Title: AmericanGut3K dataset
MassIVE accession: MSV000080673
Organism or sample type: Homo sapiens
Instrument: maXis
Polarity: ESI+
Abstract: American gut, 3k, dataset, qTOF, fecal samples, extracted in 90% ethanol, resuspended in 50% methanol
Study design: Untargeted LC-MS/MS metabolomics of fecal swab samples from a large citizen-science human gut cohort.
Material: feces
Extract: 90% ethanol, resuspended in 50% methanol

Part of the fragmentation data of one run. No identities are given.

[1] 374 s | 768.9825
87.0427:11 89.0592:32 124.0796:5 133.0857:52 134.0878:5 165.0870:4 166.0876:5 175.0969:4 177.1115:28 178.1142:4 189.1314:4 205.1211:4 221.1389:13 243.1539:5 247.2053:32 254.1383:8 255.1572:6 265.1664:12 273.2239:8 287.1485:8 291.2320:20 407.1938:6 451.2329:13 479.2486:4 495.2626:4 551.3046:5 573.3422:6 582.3625:5 657.3821:4 758.0266:4 759.0051:5 760.5257:4 761.4788:5 766.5131:43 767.0107:25 768.9877:100

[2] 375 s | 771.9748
87.0439:6 89.0583:13 121.0626:4 122.0684:3 133.0847:26 144.0774:6 147.0778:3 165.0896:4 166.0899:5 175.0943:3 177.1128:11 191.1046:4 199.1236:3 221.1375:10 243.1533:8 247.2039:11 265.1627:5 273.2168:3 291.2297:7 292.2295:3 320.2018:2 331.1772:4 353.2091:3 451.2313:6 452.2346:2 539.2802:3 569.3202:3 760.4826:7 760.9832:5 768.4544:3 768.5140:4 768.9854:60 769.3854:3 769.4874:68 769.9861:41 771.9666:100

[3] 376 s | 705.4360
80.0524:8 85.1009:8 87.0396:7 89.0582:38 117.0898:6 124.0802:8 131.0702:6 133.0835:32 155.0973:5 161.1130:5 163.1118:5 166.0891:9 175.0929:5 177.1100:31 178.1164:5 188.1003:4 199.1235:14 221.1346:9 232.1349:4 243.1468:5 247.2040:20 254.1440:8 265.1652:10 291.2295:16 317.2552:4 335.2605:4 363.1811:4 407.2004:6 419.2211:5 451.2295:7 694.4444:12 694.9344:9 702.9426:100 703.4480:52

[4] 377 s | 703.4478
87.0418:11 89.0581:24 117.0909:7 121.0642:11 124.0829:7 131.0695:6 133.0844:38 144.0768:7 155.0978:6 166.0892:6 175.0966:8 177.1121:30 190.1266:5 199.1270:14 200.1411:5 210.1130:9 221.1371:12 232.1348:8 243.1245:5 243.1516:10 247.2049:17 265.1662:10 273.2300:5 291.2346:14 292.2390:6 333.2107:5 407.2058:4 495.2546:9 691.9462:8 692.4452:7 694.4371:19 694.9427:14 700.4675:24 700.9678:18 701.4701:13 703.4484:100

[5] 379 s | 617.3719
89.0622:9 121.0642:6 133.0841:16 177.1098:13 185.9498:6 210.1174:5 212.9128:5 232.9202:5 245.9368:11 247.9352:6 267.9410:7 269.9358:6 287.9470:5 289.9426:7 290.9268:7 291.2299:6 291.9409:6 309.9509:9 311.9477:5 329.9557:6 351.9600:7 373.9607:5 393.9677:9 413.9734:10 415.9740:5 451.2299:5 455.9892:12 475.9902:12 477.9873:9 540.0005:24 558.0175:13 606.3813:8 606.8895:8 614.8928:22 615.3942:26 617.3707:100

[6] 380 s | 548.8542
89.0593:64 121.0633:28 124.0832:15 127.0109:16 127.1449:27 133.0846:100 163.1086:19 177.1072:44 188.1030:15 210.1160:49 221.1378:50 247.2012:30 276.1600:33 289.1853:19 290.1956:18 291.2313:47 292.2341:41 311.2024:26 373.2338:20 377.2361:22 451.2291:35 475.2932:18 477.2657:32 477.7738:36 493.2701:19 495.2518:19 537.8539:34 538.3737:25 540.3502:37 540.8544:18 543.9791:15 546.3802:24 546.8950:39 548.8530:87

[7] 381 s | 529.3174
85.1023:3 89.0586:11 119.0474:3 121.0606:4 124.0811:6 131.0697:2 133.0845:17 144.0773:4 155.0987:5 165.0913:7 166.0933:3 177.1100:13 199.1295:5 209.1169:6 210.1140:3 222.1414:2 231.2089:8 243.1481:3 254.1372:3 276.1510:3 287.1483:4 289.1814:3 298.1754:3 335.2595:3 355.2278:3 363.1781:3 375.1013:3 391.1923:3 455.2481:6 455.7563:4 518.3214:5 518.8215:7 526.6403:3 526.8433:8 527.3345:9 529.3179:100

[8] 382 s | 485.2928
80.0532:4 85.1015:6 87.0437:4 89.0562:9 102.0643:5 121.0605:6 127.1482:11 133.0811:8 142.0927:5 147.0789:5 163.0772:4 165.0908:5 178.1134:4 210.0917:4 210.1163:5 221.1345:5 240.1424:5 245.1584:5 265.0027:4 291.2344:13 292.2322:6 305.1532:4 308.1143:6 318.2575:5 341.3025:6 351.1594:5 385.1744:4 397.2211:7 411.2095:6 411.7305:5 452.2473:4 455.3711:7 482.2859:7 482.5653:5 482.8060:7 485.2902:100

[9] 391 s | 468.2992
80.0527:3 89.0601:26 99.1177:3 109.9371:4 127.1455:4 131.0684:3 133.0851:18 155.0996:7 166.0895:8 177.1105:8 188.1018:8 188.8217:5 210.1297:4 221.1361:4 228.1192:3 254.1385:7 316.2277:4 346.7149:3 347.2111:3 349.2419:4 360.2612:3 373.2089:7 385.2595:4 389.2192:3 449.1404:5 457.2551:4 457.3128:9 458.3231:4 460.2975:3 465.3078:8 465.8258:4 468.2999:100

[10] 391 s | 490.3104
89.0576:3 95.0788:4 133.0802:7 146.0917:4 149.0594:3 161.1176:3 166.0885:9 169.1952:3 175.0941:4 175.1408:3 177.1127:9 188.1044:4 208.0333:4 208.2069:3 233.1703:3 289.1385:3 309.1994:3 311.2003:3 315.2368:4 333.2308:3 351.2000:4 395.2313:5 402.2514:3 457.3079:4 465.7896:4 479.3095:4 487.3579:9 487.8291:7 487.9495:3 490.3140:100

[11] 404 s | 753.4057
109.0676:7 117.0926:6 131.0725:5 133.1082:9 133.9761:8 137.0938:5 139.1049:5 149.1303:5 157.1203:6 177.1094:8 215.0900:6 243.2141:6 253.1959:6 289.1984:7 303.1189:6 322.2416:5 337.0963:6 391.2862:7 453.2975:11 513.3229:10 573.3455:16 574.3578:6 585.2816:6 633.3499:13 665.3450:8 692.4139:9 693.3559:10 693.3868:15 694.3908:21 705.4279:6 731.4645:6 747.1306:6 751.3731:10 751.4285:21 751.5115:32 753.4073:100

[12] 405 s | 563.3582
85.1011:8 89.0586:18 102.0650:11 133.0840:18 168.1141:7 177.1162:17 210.1210:16 221.1319:12 233.1362:7 254.1407:9 255.0011:10 255.2291:7 264.1105:9 276.1445:7 278.1089:11 322.2494:8 333.1778:7 333.9059:9 334.1918:8 379.2295:7 401.2453:8 420.2890:8 446.2531:9 448.3405:11 461.2747:8 499.2399:7 526.3187:7 552.3894:13 553.3643:7 560.0836:7 560.8925:20 561.0857:10 561.1393:9 561.3198:14 561.3854:18 563.3600:100

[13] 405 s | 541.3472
89.0593:24 102.0707:8 125.0290:5 133.0870:34 134.0856:6 142.0276:6 168.1033:5 177.1114:10 183.2104:6 186.1043:6 190.1193:5 205.2592:7 221.1345:10 238.1414:6 254.1394:8 258.1665:7 271.2560:6 276.1529:8 282.2047:7 367.7639:6 377.0885:7 421.2422:6 439.2503:13 440.2534:7 450.2882:6 482.0668:7 519.2527:9 525.2878:8 530.3243:6 530.3693:12 538.8711:13 539.0815:9 539.3734:14 539.5185:5 541.3455:100

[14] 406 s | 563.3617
87.0453:6 89.0562:5 97.1011:12 104.0025:8 133.0843:20 146.1012:6 151.1085:5 164.1099:10 166.0866:7 167.0151:5 177.1350:9 192.1824:6 210.1092:6 217.1929:6 222.1419:7 345.1482:5 347.1413:6 366.1716:6 395.2271:6 436.7924:6 446.7799:10 481.2815:6 526.2917:10 536.2476:6 544.5696:9 549.9750:6 552.3810:7 552.8678:10 558.6726:6 560.8406:6 560.8824:17 560.9969:6 561.3219:5 561.3881:21 561.5809:6 563.3578:100

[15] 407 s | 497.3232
80.0527:8 81.0756:5 85.1036:3 89.0584:21 90.0627:3 102.0677:3 115.0802:4 127.1421:3 133.0856:17 155.0958:4 163.1449:4 177.1100:7 199.0957:3 199.1197:4 210.1195:4 221.1350:9 233.2219:3 251.2359:4 276.1568:9 279.2080:4 315.2258:3 330.2870:4 332.2343:4 351.2113:6 363.1834:4 375.2474:12 376.2664:4 395.7343:4 404.2124:4 435.2757:9 436.2787:4 479.2458:5 486.3230:11 494.8430:7 495.2927:57 497.3220:100

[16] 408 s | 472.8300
85.0983:17 87.0430:16 89.0584:100 90.0596:19 103.0372:16 133.0847:80 164.1110:22 175.0957:22 177.1179:34 177.1652:17 183.2103:16 188.1046:16 199.1244:20 227.2393:16 232.1255:25 233.2336:27 254.1463:25 292.1642:28 318.7286:30 329.2269:19 363.1724:33 363.2141:19 373.2155:66 373.3288:16 374.1850:22 377.2129:18 382.7246:20 420.2365:19 441.2566:16 464.3098:63 464.8203:34 465.3258:34

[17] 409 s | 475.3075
86.1047:3 89.0593:20 113.1335:3 117.0880:2 120.0740:2 128.1513:4 133.0844:6 144.0777:3 146.0943:2 155.0980:5 163.1464:2 166.0897:9 177.1123:12 183.2115:4 188.1034:7 190.1150:2 190.1671:2 199.1297:2 210.1170:3 221.1399:4 232.1314:4 271.2625:2 298.1714:2 299.1745:2 323.2330:3 363.1720:3 373.2111:16 374.2161:4 413.2944:2 419.2357:3 464.3133:10 465.7456:2 472.2687:2 472.8372:4 475.3088:100

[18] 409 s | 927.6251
87.0383:2 89.0607:3 133.0866:9 148.1174:2 159.1154:3 163.0671:2 166.0886:2 176.1051:2 177.1308:4 195.1813:2 257.1256:2 313.2409:2 357.0857:3 565.3539:5 566.3632:3 595.3422:3 625.3702:5 654.9127:3 667.2758:2 677.6047:2 685.3887:9 745.4004:3 746.4191:4 805.4487:2 806.4550:2 863.4655:3 865.4569:9 866.4844:2 906.6364:2 923.0388:2 923.5253:3 923.6808:7 924.1476:2 924.6755:5 925.4768:27 927.6281:100

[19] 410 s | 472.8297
85.0306:23 89.0581:100 97.0994:21 99.1169:36 133.0841:82 141.0956:21 166.0926:47 175.0625:23 177.1080:45 227.2341:24 232.1314:58 245.1170:27 259.0068:22 273.0206:25 276.1511:23 280.2093:25 301.2141:22 307.1140:29 318.6916:22 321.1838:23 361.7305:21 363.1681:21 371.2387:27 373.2111:50 373.7219:37 375.1920:21 377.2132:45 381.2001:25 413.2272:21 413.2872:26 419.2441:25 462.3288:23 464.3079:21 464.8076:44 472.8274:25

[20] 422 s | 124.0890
84.0434:3 107.0620:3 124.0866:100

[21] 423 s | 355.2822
77.0060:2 79.0215:1 90.9753:1 95.0140:1 99.0627:2 113.1330:1 131.0902:2 147.0824:2 168.1020:1 182.0689:1 183.1617:1 212.1611:1 226.2527:1 230.1294:1 233.1318:2 238.8577:1 240.9577:1 251.2619:1 295.2799:2 309.2499:1 311.2788:1 313.2889:4 314.2906:2 321.2555:1 329.1683:1 331.3036:12 332.2191:1 332.3026:5 333.3014:1 338.3028:1 338.7470:1 349.3199:2 351.3076:1 353.1759:1 353.2178:1 355.2818:100

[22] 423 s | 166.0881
84.0436:20 124.0866:100 125.0791:17 126.0221:6 138.1021:10 149.0693:6

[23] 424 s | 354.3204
75.0260:22 85.0462:11 99.0631:25 100.0592:10 113.0750:10 114.0723:13 117.0690:15 121.0689:14 131.0897:26 137.0787:10 149.0956:26 161.0964:13 190.1315:12 230.1179:15 311.2605:14 313.2888:13 315.1390:13 329.7389:10 330.8546:14 331.3006:100 332.3095:17 354.3185:63

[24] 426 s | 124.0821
79.0557:86 83.0588:86 84.0573:71 107.0601:100

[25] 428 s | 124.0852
107.0636:3 124.0866:100

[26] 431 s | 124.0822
79.0502:2 83.0588:1 124.0862:100

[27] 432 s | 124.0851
83.0576:3 124.0860:100

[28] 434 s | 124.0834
83.0845:4 114.9631:5 124.0862:100

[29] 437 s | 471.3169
184.8936:31 257.0943:44 278.0219:34 289.1510:61 300.1988:56 413.3184:100 414.3233:45 423.8931:56 439.2723:34 455.3510:27 468.3462:38 469.4217:30

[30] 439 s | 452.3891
89.0603:19 97.0901:11 98.9830:10 113.1302:7 177.1115:7 198.1492:7 225.1641:14 239.1467:41 268.1257:8 281.1713:12 294.0172:8 306.0633:7 329.2950:5 391.2675:8 432.3527:7 435.3076:6 435.3680:100 436.3624:20 437.3629:5 450.2831:13 450.8326:8 452.3856:13

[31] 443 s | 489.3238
89.0584:8 117.0885:7 133.0843:7 144.0774:5 155.1784:6 156.1847:4 166.0930:5 177.0958:4 177.1132:7 188.1056:3 211.2474:4 221.1356:6 239.1565:3 249.1299:3 276.1452:4 298.1719:5 329.1536:3 334.0657:8 373.2103:5 373.9408:5 379.1630:4 403.2827:4 419.2123:4 439.2726:5 478.1707:3 478.3221:4 478.6710:4 479.2383:3 479.3394:4 486.8636:3 487.3564:19 487.7782:4 489.3224:100

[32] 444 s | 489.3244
86.1031:2 87.0423:2 89.0585:13 113.1293:2 133.0855:11 134.0909:3 144.0704:2 164.1023:2 166.0897:4 166.1789:2 168.0995:2 177.1119:5 188.1031:3 190.0842:2 199.1266:2 210.1058:2 221.1391:2 232.1317:5 233.0775:2 315.7310:2 333.1840:2 371.2077:2 373.2151:10 373.7161:6 374.2195:2 377.2084:2 471.3280:2 478.3316:10 486.8414:2 487.3229:4 487.3788:2 487.8181:3 489.3232:100

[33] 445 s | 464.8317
87.0461:16 89.0588:46 98.9843:19 113.1289:14 133.0823:17 166.0923:33 177.1104:38 188.1073:20 207.1301:18 210.1154:28 233.1842:16 266.1709:22 289.1529:14 298.6729:22 325.2807:17 348.6960:20 351.2011:100 351.7036:32 353.6606:13 375.1815:25 403.2824:28 411.0244:19 419.2324:15 427.3530:14 428.2917:14 442.3080:14 445.3310:15 453.8504:15 456.3211:39 456.8118:16 457.3164:17 463.2827:14

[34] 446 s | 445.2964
80.0523:6 89.0530:8 95.0824:6 121.0997:8 133.0849:32 134.8328:4 146.0967:6 165.0862:6 177.1139:18 247.2262:7 265.1676:4 266.1670:5 271.2058:7 347.3921:8 374.7583:4 399.2330:4 443.2435:5 443.2964:24 445.2929:100

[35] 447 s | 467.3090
89.0522:6 99.0779:5 117.0910:7 127.1437:4 133.0835:4 162.0601:3 166.0918:6 177.1098:6 177.1552:3 182.0645:5 225.0247:3 238.0147:3 266.2768:4 271.1730:6 293.2221:4 304.6724:4 328.7853:5 351.1961:6 360.3036:6 372.2281:3 372.7984:4 405.2094:3 405.2847:5 407.2312:3 407.3323:3 433.3760:6 437.2704:5 441.3209:6 449.3658:3 456.3268:7 463.8021:3 464.2942:9 464.8499:6 465.3879:3 467.3082:100

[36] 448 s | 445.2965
85.0986:2 89.0492:3 103.0367:3 112.1185:3 121.0961:2 127.1457:2 133.0721:4 133.0877:5 165.0944:2 170.0425:2 177.1132:6 221.1318:3 232.1306:3 234.1804:3 242.8407:2 291.2179:3 294.2025:2 299.3055:3 301.9959:4 309.2022:2 329.1540:2 334.1943:2 343.2981:2 350.8263:3 354.2239:2 369.7939:2 412.2314:2 427.3733:2 429.2941:3 429.3517:7 434.3044:3 439.9434:2 443.3266:9 445.2950:100

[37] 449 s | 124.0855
83.0634:2 84.0404:2 94.0828:3 124.0855:100

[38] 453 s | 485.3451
87.0450:5 160.0360:6 189.0795:8 226.0198:5 234.1728:5 252.1493:9 324.1590:5 369.0941:6 416.6880:7 433.2263:6 485.3446:100

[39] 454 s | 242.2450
83.0841:5 84.0786:4 85.0996:16 121.0993:5 126.0903:4 128.0123:6 158.0539:6 160.0896:4 203.0885:4 224.2345:5 242.2475:100

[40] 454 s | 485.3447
89.0605:4 111.1114:3 175.0870:5 177.1085:4 179.1124:5 203.0296:5 219.9364:9 221.0964:5 282.2786:6 310.2735:5 313.1237:4 414.3007:4 458.1142:5 482.3372:5 485.3455:100
